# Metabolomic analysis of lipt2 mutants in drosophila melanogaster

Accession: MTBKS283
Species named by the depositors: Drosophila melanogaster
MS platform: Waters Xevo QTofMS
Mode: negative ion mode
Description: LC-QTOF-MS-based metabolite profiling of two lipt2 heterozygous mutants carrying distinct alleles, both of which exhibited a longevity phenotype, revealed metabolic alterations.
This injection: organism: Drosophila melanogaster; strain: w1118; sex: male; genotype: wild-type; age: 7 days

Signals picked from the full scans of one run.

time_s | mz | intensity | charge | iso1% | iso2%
73 | 101.024 | 8.7e0 | - | - | -
73 | 168.914 | 5.1e0 | - | - | -
73 | 523.081 | 4.1e0 | - | - | -
74 | 73.030 | 3.0e0 | - | - | -
75 | 253.071 | 1.4e1 | - | - | -
76 | 421.087 | 8.1e0 | - | - | -
77 | 149.044 | 4.1e0 | - | - | -
77 | 367.057 | 4.1e0 | - | - | -
79 | 275.048 | 8.7e0 | - | - | -
80 | 218.002 | 7.1e0 | - | - | -
80 | 268.989 | 3.0e0 | - | - | -
81 | 319.047 | 6.1e0 | - | - | -
81 | 61.017 | 2.0e0 | - | - | -
82 | 142.975 | 1.5e1 | - | - | -
84 | 284.995 | 4.1e0 | - | - | -
85 | 242.967 | 1.1e1 | - | - | -
85 | 91.004 | 4.1e0 | - | - | -
87 | 60.019 | 6.0e0 | - | - | -
89 | 244.967 | 1.0e1 | - | - | -
89 | 146.042 | 8.1e0 | - | - | -
89 | 125.048 | 3.0e0 | - | - | -
89 | 146.046 | 6.1e0 | - | - | -
90 | 188.977 | 9.1e0 | - | - | -
90 | 201.028 | 7.1e0 | - | - | -
91 | 218.010 | 8.1e0 | - | - | -
94 | 228.161 | 3.0e0 | - | - | -
94 | 128.000 | 2.0e0 | - | - | -
95 | 142.980 | 1.0e1 | - | - | -
95 | 371.191 | 9.1e0 | - | - | -
96 | 60.018 | 6.1e0 | - | - | -
97 | 191.019 | 1.1e1 | - | - | -
98 | 199.038 | 1.1e1 | - | - | -
98 | 129.021 | 9.1e0 | - | - | -
99 | 244.964 | 7.1e0 | - | - | -
101 | 188.973 | 8.0e0 | - | - | -
103 | 184.957 | 3.0e0 | - | - | -
104 | 157.988 | 3.0e0 | - | - | -
105 | 259.020 | 6.1e0 | - | - | -
105 | 170.839 | 3.0e0 | - | - | -
108 | 61.019 | 3.0e0 | - | - | -
108 | 242.968 | 9.0e0 | - | - | -
109 | 142.019 | 9.1e0 | - | - | -
109 | 184.000 | 3.0e0 | - | - | -
110 | 78.959 | 4.1e0 | - | - | -
111 | 130.048 | 7.0e0 | - | - | -
111 | 158.993 | 6.1e0 | - | - | -
112 | 103.042 | 7.1e0 | - | - | -
113 | 89.024 | 5.1e0 | - | - | -
114 | 142.023 | 1.4e1 | - | - | -
114 | 209.007 | 3.0e0 | - | - | -
115 | 128.957 | 6.1e0 | - | - | -
115 | 105.022 | 4.1e0 | - | - | -
118 | 240.971 | 1.4e1 | - | - | -
118 | 220.987 | 3.0e0 | - | - | -
119 | 121.033 | 2.0e0 | - | - | -
122 | 226.956 | 3.0e0 | - | - | -
122 | 87.044 | 3.0e0 | - | - | -
123 | 158.996 | 8.1e0 | - | - | -
123 | 243.977 | 3.0e0 | - | - | -
124 | 223.028 | 3.0e0 | - | - | -
126 | 242.969 | 9.0e0 | - | - | -
126 | 299.003 | 6.1e0 | - | - | -
128 | 60.015 | 8.1e0 | - | - | -
129 | 201.027 | 7.1e0 | - | - | -
131 | 242.972 | 1.0e1 | - | - | -
132 | 220.989 | 3.0e0 | - | - | -
133 | 60.018 | 9.1e0 | - | - | -
134 | 240.975 | 1.6e1 | - | - | -
136 | 299.010 | 5.1e0 | - | - | -
138 | 61.017 | 2.0e0 | - | - | -
138 | 154.999 | 4.1e0 | - | - | -
138 | 72.944 | 2.0e0 | - | - | -
140 | 218.011 | 7.1e0 | - | - | -
140 | 116.972 | 5.1e0 | - | - | -
143 | 392.006 | 3.0e0 | - | - | -
144 | 174.109 | 3.0e0 | - | - | -
145 | 404.038 | 1.0e1 | - | - | -
147 | 220.998 | 9.1e0 | - | - | -
147 | 60.018 | 7.1e0 | - | - | -
148 | 201.026 | 4.1e0 | - | - | -
149 | 344.034 | 7.1e0 | - | - | -
150 | 96.964 | 8.5e0 | - | - | -
150 | 128.957 | 6.1e0 | - | - | -
152 | 354.064 | 1.2e1 | - | - | -
152 | 96.968 | 9.6e0 | - | - | -
156 | 242.970 | 9.1e0 | - | - | -
156 | 344.026 | 3.0e0 | - | - | -
157 | 118.919 | 1.3e1 | - | - | -
158 | 60.019 | 1.0e1 | - | - | -
158 | 142.019 | 9.1e0 | - | - | -
158 | 156.097 | 3.0e0 | - | - | -
161 | 157.995 | 5.1e0 | - | - | -
162 | 240.969 | 1.4e1 | - | - | -
163 | 154.998 | 4.1e0 | - | - | -
164 | 96.971 | 5.1e0 | - | - | -
164 | 149.073 | 6.1e0 | - | - | -
166 | 229.069 | 8.9e0 | - | - | -
166 | 89.027 | 6.1e0 | - | - | -
166 | 215.056 | 1.1e1 | - | - | -
167 | 254.072 | 2.0e0 | - | - | -
